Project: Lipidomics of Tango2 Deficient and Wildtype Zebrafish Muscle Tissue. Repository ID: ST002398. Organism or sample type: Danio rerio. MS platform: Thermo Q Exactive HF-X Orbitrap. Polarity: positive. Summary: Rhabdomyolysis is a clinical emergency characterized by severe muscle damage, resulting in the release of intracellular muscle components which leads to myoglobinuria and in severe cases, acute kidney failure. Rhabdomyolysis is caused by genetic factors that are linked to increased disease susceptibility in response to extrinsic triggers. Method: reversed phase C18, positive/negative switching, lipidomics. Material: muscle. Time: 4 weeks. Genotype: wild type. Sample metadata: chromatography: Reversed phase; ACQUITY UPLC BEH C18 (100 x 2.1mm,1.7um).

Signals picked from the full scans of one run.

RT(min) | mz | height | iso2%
8.92 | 1492.038 | 6.6e6 | 68
8.92 | 1458.055 | 5.6e6 | -
8.92 | 1651.062 | 5.0e6 | -
8.92 | 226.120 | 2.5e6 | -
8.94 | 1592.065 | 2.1e7 | -
8.94 | 1668.102 | 1.2e7 | 63
8.94 | 1455.093 | 7.8e6 | 49
8.94 | 1425.393 | 4.5e6 | -
8.94 | 496.340 | 2.8e6 | -
8.96 | 1522.086 | 5.5e7 | 56
8.96 | 1598.119 | 2.8e7 | 69
8.96 | 1618.084 | 2.1e7 | 66
8.96 | 1484.072 | 1.7e7 | -
8.96 | 1640.139 | 1.5e7 | -
8.96 | 1518.055 | 9.9e6 | -
8.96 | 1628.132 | 7.2e6 | -
8.96 | 1134.815 | 4.9e6 | -
8.96 | 1540.098 | 4.8e6 | -
8.96 | 1736.166 | 4.8e6 | 58
8.96 | 218.848 | 4.6e6 | -
8.96 | 1713.167 | 4.3e6 | -
8.96 | 1676.064 | 3.8e6 | -
8.96 | 1578.053 | 3.6e6 | -
8.96 | 729.556 | 3.4e6 | -
8.96 | 1647.452 | 2.6e6 | -
8.98 | 1542.058 | 8.2e6 | -
8.98 | 1557.080 | 8.0e6 | -
8.98 | 1545.086 | 4.6e6 | -
8.98 | 1626.051 | 3.7e6 | -
8.98 | 670.525 | 2.9e6 | -
8.98 | 522.356 | 2.8e6 | -
9.00 | 1686.151 | 2.3e7 | 59
9.00 | 818.511 | 1.7e7 | -
9.00 | 787.565 | 7.7e6 | -
9.00 | 333.243 | 7.0e6 | -
9.00 | 1674.150 | 4.9e6 | 66
9.00 | 909.550 | 3.4e6 | -
9.00 | 1498.412 | 2.9e6 | -
9.02 | 611.467 | 4.0e7 | 10
9.02 | 628.494 | 3.4e7 | 10
9.02 | 335.258 | 1.6e7 | -
9.02 | 842.567 | 1.3e7 | -
9.02 | 928.585 | 9.7e6 | -
9.02 | 650.521 | 8.4e6 | -
9.02 | 593.456 | 7.8e6 | -
9.02 | 868.584 | 6.4e6 | -
9.02 | 700.492 | 5.5e6 | -
9.02 | 774.507 | 4.9e6 | -
9.02 | 1710.150 | 4.5e6 | 98
9.02 | 724.492 | 3.7e6 | -
9.02 | 428.356 | 3.0e6 | -
9.02 | 1795.488 | 3.0e6 | -
9.02 | 744.465 | 2.7e6 | -
9.02 | 1487.642 | 2.6e6 | -
9.05 | 902.567 | 1.4e7 | -
9.05 | 788.559 | 1.1e7 | -
9.05 | 633.449 | 9.5e6 | -
9.05 | 1648.137 | 8.6e6 | 65
9.05 | 774.565 | 6.8e6 | -
9.05 | 896.617 | 6.0e6 | -
9.05 | 1426.394 | 4.7e6 | -
9.05 | 559.473 | 4.7e6 | -
9.05 | 1153.721 | 3.6e6 | -
9.05 | 918.542 | 3.2e6 | -
9.05 | 1672.134 | 3.0e6 | -
9.05 | 842.513 | 2.6e6 | -
9.07 | 740.559 | 1.1e7 | -
9.07 | 826.537 | 1.1e7 | -
9.07 | 750.508 | 1.0e7 | -
9.07 | 798.563 | 9.4e6 | 25
9.07 | 384.326 | 7.6e6 | -
9.07 | 609.488 | 6.7e6 | -
9.07 | 816.591 | 6.3e6 | -
9.07 | 611.503 | 5.5e6 | -
9.07 | 445.368 | 5.3e6 | -
9.07 | 682.562 | 4.2e6 | -
9.07 | 1058.296 | 4.1e6 | -
9.07 | 762.544 | 3.9e6 | -
9.07 | 743.677 | 3.1e6 | -
9.07 | 337.274 | 3.1e6 | -
9.07 | 602.478 | 2.9e6 | -
9.07 | 446.371 | 2.7e6 | -
9.07 | 1724.468 | 2.4e6 | -
9.09 | 667.614 | 3.0e7 | 12
9.09 | 685.625 | 1.7e7 | 14
9.09 | 752.521 | 1.5e7 | -
9.09 | 1056.297 | 1.1e7 | -
9.09 | 647.644 | 8.9e6 | -
9.09 | 894.542 | 6.9e6 | -
9.09 | 386.342 | 5.6e6 | -
9.09 | 701.559 | 4.7e6 | -
9.09 | 894.601 | 4.2e6 | -
9.09 | 736.547 | 3.4e6 | -
9.09 | 1648.450 | 3.1e6 | -
9.09 | 268.264 | 3.0e6 | -
9.11 | 665.656 | 8.7e6 | -
9.11 | 1132.314 | 4.3e6 | -
9.11 | 1278.355 | 3.9e6 | -
9.11 | 1034.720 | 2.6e6 | -
9.11 | 1721.472 | 2.4e6 | -
9.13 | 623.504 | 5.7e7 | -
9.13 | 764.522 | 5.3e7 | -
9.13 | 1576.033 | 2.5e7 | 64
9.13 | 810.505 | 2.2e7 | -
9.13 | 1194.819 | 1.1e7 | 32
9.13 | 1552.033 | 9.3e6 | 54
9.13 | 1460.070 | 4.7e6 | -
9.13 | 661.483 | 4.1e6 | -
9.13 | 1574.430 | 3.6e6 | -
9.13 | 599.467 | 3.2e6 | -
9.16 | 712.492 | 4.9e7 | 11
9.16 | 1526.019 | 2.3e7 | 46
9.16 | 1500.003 | 9.4e6 | 76
9.16 | 714.543 | 8.6e6 | -
9.16 | 760.488 | 7.4e6 | -
9.16 | 1556.070 | 6.8e6 | -
9.16 | 678.509 | 5.8e6 | -
9.16 | 826.480 | 5.2e6 | -
9.16 | 772.551 | 5.0e6 | -
9.16 | 1530.058 | 4.1e6 | -
9.16 | 1602.047 | 4.0e6 | -
9.16 | 683.608 | 3.6e6 | -
9.16 | 1576.429 | 2.6e6 | -
9.16 | 616.494 | 2.6e6 | -
9.18 | 571.472 | 3.2e7 | -
9.18 | 692.523 | 3.0e7 | -
9.18 | 1476.008 | 9.5e6 | -
9.18 | 896.581 | 5.2e6 | -
9.18 | 1506.050 | 4.7e6 | -
9.18 | 587.504 | 4.5e6 | -
9.18 | 494.566 | 3.9e6 | -
9.18 | 750.544 | 3.9e6 | -
9.20 | 723.534 | 2.7e7 | 19
9.20 | 1568.068 | 1.5e7 | -
9.20 | 1495.053 | 7.8e6 | -
9.20 | 737.583 | 4.3e6 | -
9.20 | 1627.144 | 4.1e6 | -
9.20 | 1679.146 | 4.0e6 | -
9.22 | 1574.118 | 4.1e7 | -
9.22 | 1518.054 | 2.9e7 | 42
9.22 | 1638.147 | 2.2e7 | -
9.22 | 1544.080 | 1.9e7 | -
9.22 | 746.510 | 1.4e7 | -
9.22 | 1630.146 | 1.3e7 | -
9.22 | 437.801 | 1.1e7 | -
9.22 | 585.489 | 7.6e6 | -
9.22 | 1485.080 | 5.9e6 | -
9.22 | 1473.071 | 4.7e6 | -
9.22 | 691.529 | 3.3e6 | -
9.22 | 802.575 | 3.0e6 | -
9.22 | 282.279 | 2.6e6 | -
9.24 | 1548.103 | 5.7e7 | -
9.24 | 1654.146 | 5.2e7 | 46
9.24 | 1598.119 | 4.9e7 | -
9.24 | 1510.087 | 3.3e7 | -
9.24 | 1680.160 | 2.4e7 | 55
9.24 | 1644.104 | 1.1e7 | 58
9.24 | 1604.140 | 8.7e6 | -
9.24 | 339.290 | 3.6e6 | -
9.24 | 1350.375 | 2.8e6 | -
9.26 | 689.559 | 4.2e7 | 11
9.26 | 697.519 | 3.2e7 | 28
9.26 | 625.519 | 3.0e7 | 14
9.26 | 1570.126 | 1.5e7 | -
9.26 | 1618.081 | 1.3e7 | -
9.26 | 1534.088 | 1.1e7 | -
9.26 | 726.506 | 1.0e7 | -
9.26 | 1469.112 | 9.6e6 | -
9.26 | 1582.086 | 9.6e6 | -
9.26 | 1493.108 | 6.1e6 | -
9.29 | 713.559 | 4.8e7 | 12
9.29 | 1666.150 | 1.9e7 | 96
9.29 | 1624.137 | 1.8e7 | 58
9.29 | 1498.085 | 1.5e7 | -
9.29 | 1594.083 | 1.5e7 | 100
9.29 | 1609.102 | 1.3e7 | -
9.29 | 1495.122 | 8.7e6 | -
9.29 | 844.526 | 8.7e6 | -
9.29 | 677.560 | 5.3e6 | -
9.29 | 524.313 | 2.9e6 | -
9.31 | 883.604 | 5.3e7 | -
9.31 | 673.520 | 4.5e7 | 10
9.31 | 822.600 | 2.3e7 | -
9.31 | 1692.160 | 1.6e7 | 52
9.31 | 1689.165 | 5.7e6 | -
9.33 | 752.561 | 3.0e7 | -
9.33 | 844.588 | 2.0e7 | -
9.33 | 637.482 | 8.7e6 | -
9.33 | 654.510 | 8.4e6 | -
9.33 | 1658.164 | 6.9e6 | -
9.35 | 862.594 | 1.5e7 | -
9.35 | 1642.150 | 1.4e7 | -
9.35 | 779.577 | 4.0e6 | -
9.37 | 778.537 | 3.6e7 | -
9.37 | 1606.146 | 3.3e7 | 52
9.37 | 1632.161 | 2.8e7 | 58
9.37 | 1486.084 | 1.6e7 | 45
9.37 | 762.560 | 7.6e6 | -
9.37 | 794.507 | 7.3e6 | -
9.37 | 1549.606 | 6.8e6 | -
